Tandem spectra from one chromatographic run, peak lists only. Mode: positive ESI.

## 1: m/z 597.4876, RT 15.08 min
Abundant [over 40%]:
264.123
Less abundant [10 to 40%]:
225.078, 262.108, 265.128, 282.134, 338.196
Low abundance [up to 10%]:
163.111, 189.087, 190.122, 192.140, 218.116, 220.098, 236.129, 238.146, 266.135, 280.120, 281.137, 283.136, 336.179, 337.197, 339.199, 340.203, 394.259, 411.271, 448.307, 450.320, 523.406

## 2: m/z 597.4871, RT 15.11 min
Abundant [over 40%]:
264.123, 282.135
Less abundant [10 to 40%]:
262.108, 265.129, 280.118, 338.195
Low abundance [up to 10%]:
150.093, 163.111, 189.090, 190.123, 192.138, 220.097, 225.080, 236.130, 263.110, 266.128, 281.123, 283.137, 318.171, 336.179, 337.184, 339.199, 392.245, 394.259, 450.324, 580.456

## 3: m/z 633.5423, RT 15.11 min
Abundant [over 40%]:
217.198, 409.383
Less abundant [10 to 40%]:
88.076, 109.100, 120.091, 121.100, 123.121, 133.079, 135.082, 149.129, 153.928, 163.146, 189.165, 191.180, 203.175, 203.197, 205.196, 219.216, 223.129, 237.191, 242.081, 247.238, 259.239, 297.184, 298.196, 301.154, 410.389, 575.473

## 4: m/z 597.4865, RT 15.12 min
Abundant [over 40%]:
264.124
Less abundant [10 to 40%]:
192.140, 262.107, 265.126, 280.119, 282.134, 338.196
Low abundance [up to 10%]:
163.113, 189.089, 190.125, 216.100, 234.117, 236.128, 263.110, 281.127, 283.138, 318.172, 336.182, 337.184, 339.196, 392.245, 394.260, 448.302, 449.310, 450.319

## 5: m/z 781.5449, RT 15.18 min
Abundant [over 40%]:
781.536
Less abundant [10 to 40%]:
420.241, 705.544
Low abundance [up to 10%]:
88.091, 123.114, 151.105, 163.113, 242.784, 243.025, 279.177, 285.169, 346.163, 364.178, 409.376, 421.239, 422.244, 423.373, 435.280, 438.253, 477.285, 480.269, 519.388, 532.354, 532.440, 533.364, 592.387, 593.413, 765.561

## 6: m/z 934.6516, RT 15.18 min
Abundant [over 40%]:
527.300, 693.363, 749.426, 750.427, 934.641
Less abundant [10 to 40%]:
259.170, 415.175, 471.239, 528.303, 581.237, 583.360, 637.302, 638.304, 694.369, 731.416, 805.488, 806.497
Low abundance [up to 10%]:
219.180, 438.400, 472.241, 584.365, 639.422, 675.355, 751.433, 751.666, 769.670, 772.620, 861.551

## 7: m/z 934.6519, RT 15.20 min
Abundant [over 40%]:
527.300, 693.363, 749.426, 750.428, 934.641
Less abundant [10 to 40%]:
259.170, 415.175, 471.238, 528.303, 581.239, 583.362, 637.300, 638.303, 694.365, 731.416, 751.431, 805.488, 806.493
Low abundance [up to 10%]:
219.176, 472.240, 582.241, 639.424, 675.354, 695.370, 732.419, 787.476, 861.552, 862.553

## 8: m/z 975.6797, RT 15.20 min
Abundant [over 40%]:
975.670
Low abundance [up to 10%]:
205.126, 219.172, 259.167, 301.116, 438.403, 459.121, 750.653, 774.421, 775.413, 796.635, 814.656, 815.668, 816.677, 906.728, 969.216

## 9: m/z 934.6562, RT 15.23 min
Abundant [over 40%]:
693.363, 749.427, 934.645
Less abundant [10 to 40%]:
471.238, 527.300, 528.303, 581.237, 637.301, 694.366, 731.414, 750.430, 805.488
Low abundance [up to 10%]:
219.176, 415.176, 472.241, 582.241, 583.362, 619.290, 638.304, 639.424, 675.351, 695.368, 732.418, 751.431, 787.477, 806.491, 861.550, 862.553

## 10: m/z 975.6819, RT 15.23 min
Abundant [over 40%]:
205.121, 814.665, 815.676
Less abundant [10 to 40%]:
719.367, 796.651, 816.663

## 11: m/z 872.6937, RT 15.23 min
Abundant [over 40%]:
692.618, 710.625, 711.629
Less abundant [10 to 40%]:
395.350, 409.365, 693.620, 872.687
Low abundance [up to 10%]:
248.236, 262.253, 266.250, 280.262, 396.355, 410.373, 438.498, 596.533, 610.532, 612.524, 674.603, 675.609, 694.636, 710.752, 712.638, 818.647, 836.662, 837.668, 854.672, 855.674

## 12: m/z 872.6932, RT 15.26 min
Abundant [over 40%]:
692.617, 693.618, 710.628
Less abundant [10 to 40%]:
395.349, 409.367, 438.503, 674.602, 711.630, 872.688
Low abundance [up to 10%]:
97.030, 245.227, 280.260, 396.353, 410.364, 439.499, 440.517, 675.609, 694.638, 712.641, 818.683, 836.664, 854.670, 855.669

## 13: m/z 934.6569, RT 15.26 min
Abundant [over 40%]:
527.301, 693.363, 749.426, 750.428
Less abundant [10 to 40%]:
415.176, 471.237, 528.303, 581.237, 583.361, 637.301, 638.304, 639.424, 675.352, 694.366, 731.414, 805.487, 806.489
Low abundance [up to 10%]:
219.175, 472.241, 582.242, 584.366, 619.288, 695.369, 732.416, 751.430, 787.473, 861.549, 862.552

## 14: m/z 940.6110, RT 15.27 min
Abundant [over 40%]:
940.599
Low abundance [up to 10%]:
416.181, 417.182, 474.246, 527.307, 528.303, 529.301, 530.312, 531.308, 582.235, 583.242, 585.352, 586.373, 638.292, 639.316, 640.309, 677.346, 695.361, 696.369, 697.375, 750.438, 751.431, 752.423, 753.430, 808.492, 809.493, 937.641, 938.648

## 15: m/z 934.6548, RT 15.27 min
Abundant [over 40%]:
527.298, 637.300, 693.362, 749.425, 750.427
Less abundant [10 to 40%]:
415.175, 471.236, 528.302, 581.237, 583.360, 638.302, 639.424, 675.353, 694.366, 731.414, 805.487, 806.489
Low abundance [up to 10%]:
219.176, 472.239, 582.242, 619.289, 640.424, 695.371, 732.416, 751.431, 787.477, 861.548, 862.553

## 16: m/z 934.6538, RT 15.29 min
Abundant [over 40%]:
527.299, 693.362, 749.424, 750.427
Less abundant [10 to 40%]:
415.175, 471.237, 528.303, 581.238, 583.361, 637.300, 638.303, 639.425, 694.367, 731.418, 751.432, 805.485, 806.491
Low abundance [up to 10%]:
219.174, 472.240, 582.240, 584.363, 619.290, 640.427, 675.354, 732.417, 787.473, 861.547, 862.551

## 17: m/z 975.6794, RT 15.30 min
Abundant [over 40%]:
402.372, 438.497, 814.665, 814.674, 815.678
Less abundant [10 to 40%]:
71.012, 84.039, 102.087, 134.104, 145.046, 255.131, 338.337, 391.007, 395.347, 400.378, 424.356, 432.980, 439.538, 476.972, 487.248, 498.406, 499.365, 527.300, 575.813, 775.412, 785.491, 816.657, 883.538

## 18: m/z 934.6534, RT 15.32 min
Abundant [over 40%]:
527.299, 693.361, 749.425, 934.640
Less abundant [10 to 40%]:
259.167, 471.237, 581.236, 637.300, 694.363, 731.410, 750.427, 751.438, 805.486, 806.490
Low abundance [up to 10%]:
219.175, 415.174, 528.302, 583.365, 619.298, 638.307, 639.424, 640.423, 675.347, 676.354, 695.364, 732.424, 772.626, 861.549

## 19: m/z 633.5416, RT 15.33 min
Abundant [over 40%]:
409.381
Less abundant [10 to 40%]:
88.075, 109.100, 163.147, 191.186, 203.181, 601.484
Low abundance [up to 10%]:
121.097, 123.116, 135.119, 150.139, 167.102, 173.170, 177.160, 191.170, 229.199, 231.211, 245.228, 247.240, 259.244, 271.240, 287.159, 313.176, 407.361, 410.378, 410.413, 433.096, 451.131

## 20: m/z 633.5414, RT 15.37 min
Abundant [over 40%]:
409.380
Less abundant [10 to 40%]:
149.130, 203.179, 205.197, 217.195, 231.211, 410.388
Low abundance [up to 10%]:
88.073, 109.105, 121.100, 123.114, 163.154, 177.165, 189.167, 191.178, 223.136, 273.255, 328.979, 407.358, 407.421, 571.441, 572.485, 573.447, 575.454, 575.489, 601.476, 601.512, 631.437

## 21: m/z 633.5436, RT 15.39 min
Abundant [over 40%]:
409.382, 410.385
Less abundant [10 to 40%]:
95.085, 137.132, 163.143, 177.163, 189.166, 191.184, 203.180, 204.183, 231.214, 325.288, 407.364, 408.365, 575.489
Low abundance [up to 10%]:
101.099, 107.083, 121.102, 147.131, 149.135, 161.132, 201.159, 205.118, 205.193, 227.187, 247.240, 277.155, 575.456

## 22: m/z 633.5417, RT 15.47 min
Abundant [over 40%]:
409.384
Less abundant [10 to 40%]:
88.073, 135.115, 204.183, 231.205, 299.282, 410.382, 575.475
Low abundance [up to 10%]:
83.022, 89.080, 95.085, 95.098, 100.088, 123.119, 149.127, 151.143, 173.157, 177.158, 189.169, 203.176, 230.205, 247.242, 251.183, 293.237, 545.405, 571.444, 572.447, 589.461

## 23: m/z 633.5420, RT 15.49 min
Abundant [over 40%]:
409.379
Less abundant [10 to 40%]:
83.021, 123.120, 137.130, 189.161, 191.180, 217.193, 409.429, 410.384
Low abundance [up to 10%]:
81.068, 88.076, 95.087, 109.101, 135.119, 149.135, 163.078, 163.148, 165.191, 177.162, 203.178, 218.193, 219.216, 299.276, 360.702, 575.486, 589.478, 601.472, 615.053

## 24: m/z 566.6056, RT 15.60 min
Abundant [over 40%]:
327.334, 508.539, 547.446, 548.447
Less abundant [10 to 40%]:
83.058, 88.074, 95.079, 109.099, 145.099, 161.133, 210.046, 226.178, 293.148, 300.316, 309.182, 309.327, 328.337, 356.198, 383.379, 409.382, 441.313, 441.342, 442.337, 461.325, 487.355, 498.384, 507.191, 549.452

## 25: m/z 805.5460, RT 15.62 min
Abundant [over 40%]:
805.534
Low abundance [up to 10%]:
82.944, 88.078, 149.091, 163.146, 169.087, 184.083, 184.971, 201.128, 229.184, 231.035, 251.058, 279.025, 279.171, 329.145, 329.192, 367.180, 412.180, 417.226, 497.308, 498.388, 533.401, 542.300, 551.311, 639.323, 670.485, 789.423, 797.060

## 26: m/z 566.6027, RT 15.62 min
Abundant [over 40%]:
508.539, 547.429
Less abundant [10 to 40%]:
99.082, 109.101, 126.054, 139.059, 169.121, 207.135, 209.082, 226.956, 231.017, 235.248, 253.188, 272.250, 293.135, 299.314, 311.195, 327.305, 327.332, 357.320, 397.387, 407.361, 445.877, 508.374, 509.549, 535.369, 548.439, 549.433

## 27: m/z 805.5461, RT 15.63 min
Abundant [over 40%]:
258.279, 279.169, 295.164, 312.117, 372.340, 469.337
Less abundant [10 to 40%]:
73.074, 88.072, 133.100, 134.023, 143.070, 189.161, 210.103, 211.078, 225.091, 231.105, 257.001, 260.987, 264.189, 367.169, 395.169, 414.182, 465.360, 593.412, 648.432, 703.706, 803.619, 803.733

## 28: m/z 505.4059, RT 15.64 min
Abundant [over 40%]:
217.123, 245.118, 487.372, 489.412, 490.419
Less abundant [10 to 40%]:
143.084, 199.113, 218.126, 301.214, 329.250, 357.243, 375.251
Low abundance [up to 10%]:
181.104, 189.091, 227.107, 246.118, 265.208, 268.149, 376.271, 389.181, 471.394, 471.404, 474.412, 488.404, 489.367, 491.421, 503.396, 505.399

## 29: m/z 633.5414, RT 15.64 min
Abundant [over 40%]:
409.378
Less abundant [10 to 40%]:
83.021, 95.084, 149.128, 151.145, 163.150, 189.163, 203.179, 217.194, 229.194, 410.389, 571.446, 572.458, 575.480
Low abundance [up to 10%]:
79.058, 109.104, 123.116, 135.128, 137.099, 157.111, 177.165, 179.183, 191.180, 219.220, 231.192, 257.240, 299.280, 409.455

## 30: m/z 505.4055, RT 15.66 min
Abundant [over 40%]:
489.412, 490.418
Less abundant [10 to 40%]:
217.125, 218.130, 245.120, 357.244, 375.250, 471.404, 487.368
Low abundance [up to 10%]:
125.096, 143.083, 175.087, 185.092, 189.088, 199.117, 227.115, 231.103, 301.217, 329.245, 330.259, 358.252, 473.408, 488.383, 491.404, 491.422, 503.353, 503.400, 503.442

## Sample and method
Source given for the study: eudicotyledons
Mass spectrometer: Maxis II q-TOF
Preparation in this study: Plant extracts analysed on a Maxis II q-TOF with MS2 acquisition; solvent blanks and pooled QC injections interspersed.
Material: stem
Project: Various plant parts
